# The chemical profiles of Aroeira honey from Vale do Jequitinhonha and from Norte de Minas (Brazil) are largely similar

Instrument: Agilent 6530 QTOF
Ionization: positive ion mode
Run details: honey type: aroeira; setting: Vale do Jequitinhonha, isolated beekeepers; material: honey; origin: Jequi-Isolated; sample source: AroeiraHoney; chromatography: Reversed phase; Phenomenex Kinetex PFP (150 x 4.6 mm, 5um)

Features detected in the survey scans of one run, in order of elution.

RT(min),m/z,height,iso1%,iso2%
8.48,316.117,1.2e3,-,-
8.49,381.148,1.8e3,-,-
8.49,333.141,1.5e3,-,-
8.49,152.981,1.5e3,-,-
8.49,116.069,1.4e3,-,-
8.49,245.097,1.2e3,-,-
8.49,134.944,1.2e3,-,-
8.49,250.086,1.1e3,-,-
8.49,223.062,1.1e3,-,-
8.49,211.086,2.8e3,-,-
8.49,229.097,2.3e3,-,-
8.49,362.159,2.0e3,-,-
8.49,127.072,1.4e3,-,-
8.49,307.175,1.3e3,-,-
8.50,340.118,2.4e3,-,-
8.50,315.154,1.8e3,-,-
8.50,279.132,1.2e3,-,-
8.50,310.125,1.1e3,-,-
8.51,320.131,5.4e3,34,-
8.51,287.108,3.3e3,-,-
8.51,324.146,3.0e3,-,-
8.52,325.120,3.1e3,22,-
8.52,216.978,1.2e3,-,-
8.53,118.918,3.3e3,-,-
8.53,169.077,2.7e3,-,-
8.53,214.084,2.1e3,-,-
8.54,169.075,3.8e3,-,-
8.54,210.112,3.5e3,-,-
8.54,381.143,2.6e3,-,-
8.54,128.048,1.9e3,-,-
8.54,241.092,1.4e3,-,-
8.55,342.155,1.6e3,-,-
8.55,252.122,1.2e3,-,-
8.55,129.102,1.3e3,-,-
8.55,138.964,1.2e3,-,-
8.56,135.079,1.6e3,-,-
8.56,162.056,1.4e3,-,-
8.57,479.167,1.8e3,30,-
8.57,357.115,1.6e3,-,-
8.57,200.106,1.5e3,-,-
8.57,297.030,1.3e3,-,-
8.57,262.201,1.2e3,-,-
8.58,161.106,3.4e3,-,-
8.58,323.193,1.4e3,-,-
8.58,294.992,1.3e3,-,-
8.59,311.102,1.7e3,-,-
8.59,551.229,1.5e3,-,-
8.59,116.058,1.4e3,-,-
8.59,157.075,1.3e3,-,-
8.59,387.152,1.2e3,-,-
8.60,275.048,2.3e3,-,-
8.60,375.154,2.1e3,-,-
8.60,425.138,1.5e3,-,-
8.60,227.078,4.7e3,20,-
8.60,465.185,3.8e3,25,-
8.60,429.165,2.5e3,31,-
8.60,144.043,1.6e3,-,-
8.61,133.927,2.0e3,-,-
8.61,103.053,1.3e3,-,-
8.61,247.107,1.2e3,-,-
8.62,111.043,1.8e3,-,-
8.62,180.102,1.2e3,-,-
8.62,122.967,1.2e3,-,-
8.62,200.163,1.2e3,-,-
8.63,121.063,2.4e3,-,-
8.63,244.095,1.7e3,-,-
8.63,170.993,1.2e3,-,-
8.63,120.906,1.1e3,-,-
8.64,297.240,3.9e3,-,-
8.64,365.131,2.8e3,-,-
8.64,325.271,1.7e3,-,-
8.64,120.952,1.3e3,-,-
8.64,176.069,1.1e3,-,-
8.64,297.088,1.1e3,-,-
8.65,353.120,4.7e3,-,-
8.65,313.124,1.3e3,-,-
8.65,324.135,3.5e3,-,-
8.65,133.064,1.4e3,-,-
8.65,325.134,1.4e3,-,-
8.66,347.123,3.9e3,33,-
8.66,287.103,2.5e3,-,-
8.66,320.143,1.4e3,-,-
8.66,299.160,1.2e3,-,-
8.67,390.180,3.5e3,26,-
8.67,431.180,2.9e3,27,-
8.67,107.073,2.8e3,-,-
8.67,405.162,2.0e3,-,-
8.67,141.958,1.4e3,-,-
8.68,293.150,2.5e3,-,-
8.68,162.054,2.3e3,-,-
8.68,178.084,1.7e3,-,-
8.68,303.145,1.4e3,-,-
8.68,313.178,1.4e3,-,-
8.69,357.142,2.3e3,-,-
8.69,123.043,1.4e3,-,-
8.69,313.173,1.4e3,-,-
8.70,304.126,1.4e3,-,-
8.70,126.966,1.3e3,-,-
8.71,345.146,2.6e3,-,-
8.71,256.106,2.4e3,-,-
8.71,159.087,1.5e3,-,-
8.71,170.996,1.2e3,-,-
8.73,158.059,2.8e3,-,-
8.73,265.023,1.8e3,-,-
8.74,211.086,4.4e3,23,-
8.74,198.078,2.1e3,-,-
8.74,197.074,1.3e3,-,-
8.74,182.083,1.2e3,-,-
8.75,271.108,3.5e3,-,-
8.75,155.153,3.4e3,-,-
8.75,260.114,1.2e3,-,-
8.76,149.055,1.9e3,-,-
8.76,120.078,1.5e3,-,-
8.76,217.107,1.4e3,-,-
8.76,499.142,2.5e3,-,-
8.76,263.138,1.6e3,-,-
8.76,341.264,1.2e3,-,-
8.77,279.161,1.8e3,-,-
8.77,318.117,1.8e3,-,-
8.77,105.033,1.4e3,-,-
8.77,351.096,1.2e3,-,-
8.78,240.942,2.6e3,-,-
8.78,273.183,1.4e3,-,-
8.78,108.080,1.4e3,-,-
8.79,376.100,2.2e3,-,-
8.79,266.129,1.5e3,-,-
8.79,153.137,1.3e3,-,-
8.80,192.101,2.8e3,-,-
8.80,322.201,1.3e3,-,-
8.81,123.116,2.5e3,-,-
8.81,371.225,1.8e3,-,-
8.81,169.075,1.2e3,-,-
8.82,243.093,2.9e3,-,-
8.82,151.112,1.8e3,-,-
8.82,376.195,1.6e3,-,-
8.82,349.094,1.1e3,-,-
8.82,169.122,3.2e3,-,-
8.82,279.066,2.1e3,-,-
8.82,483.204,2.0e3,-,-
8.82,186.149,1.7e3,-,-
8.82,305.065,1.5e3,-,-
8.83,387.146,2.3e3,-,-
8.83,204.070,2.2e3,-,-
8.83,222.014,1.3e3,-,-
8.83,211.147,1.3e3,-,-
8.83,255.113,1.2e3,-,-
8.84,264.979,3.4e3,-,-
8.84,943.991,2.1e3,-,-
8.84,429.165,1.7e3,-,-
8.84,210.961,1.7e3,-,-
8.85,236.984,4.5e3,19,-
8.85,205.029,3.2e3,-,-
8.85,253.029,2.9e3,-,-
8.85,431.069,2.8e3,-,-
8.85,357.118,2.7e3,-,-
8.85,359.131,2.6e3,-,-
8.85,235.026,2.3e3,-,-
8.85,431.181,2.0e3,38,-
8.85,108.055,1.7e3,-,-
8.85,507.205,1.5e3,-,-
8.85,411.163,1.3e3,-,-
8.85,403.156,1.3e3,-,-
8.85,225.000,1.1e3,-,-
8.86,121.062,5.3e3,12,-
8.86,401.032,4.5e3,30,-
8.86,449.074,2.7e3,-,-
8.86,357.114,2.5e3,-,-
8.86,623.075,1.9e3,-,-
8.86,176.038,1.7e3,-,-
8.86,403.150,1.4e3,-,-
8.86,538.136,1.4e3,-,-
8.86,148.990,1.4e3,-,-
8.86,266.136,1.3e3,-,-
8.86,415.079,1.2e3,-,-
8.87,106.065,5.3e3,-,-
8.87,135.043,4.8e3,-,-
8.87,321.094,4.4e3,24,-
8.87,393.297,4.1e3,28,-
8.87,629.091,4.0e3,35,-
8.87,156.033,3.3e3,-,-
8.87,329.170,3.1e3,-,-
8.87,589.196,3.0e3,28,-
8.87,147.982,2.2e3,-,-
8.87,162.039,2.1e3,-,-
8.87,207.030,2.0e3,-,-
8.87,583.133,2.0e3,-,-
8.87,805.133,1.9e3,-,-
8.87,193.015,1.8e3,-,-
8.87,569.154,1.8e3,-,-
8.87,347.084,1.6e3,-,-
8.87,133.027,1.5e3,-,-
8.87,136.051,1.5e3,-,-
8.87,441.299,1.5e3,-,-
8.87,119.048,1.3e3,-,-
8.87,343.137,1.2e3,-,-
8.87,281.025,1.2e3,-,-
8.87,589.121,1.2e3,-,-
8.87,275.126,1.1e3,-,-
8.87,403.069,4.9e3,-,-
8.87,607.109,4.4e3,41,-
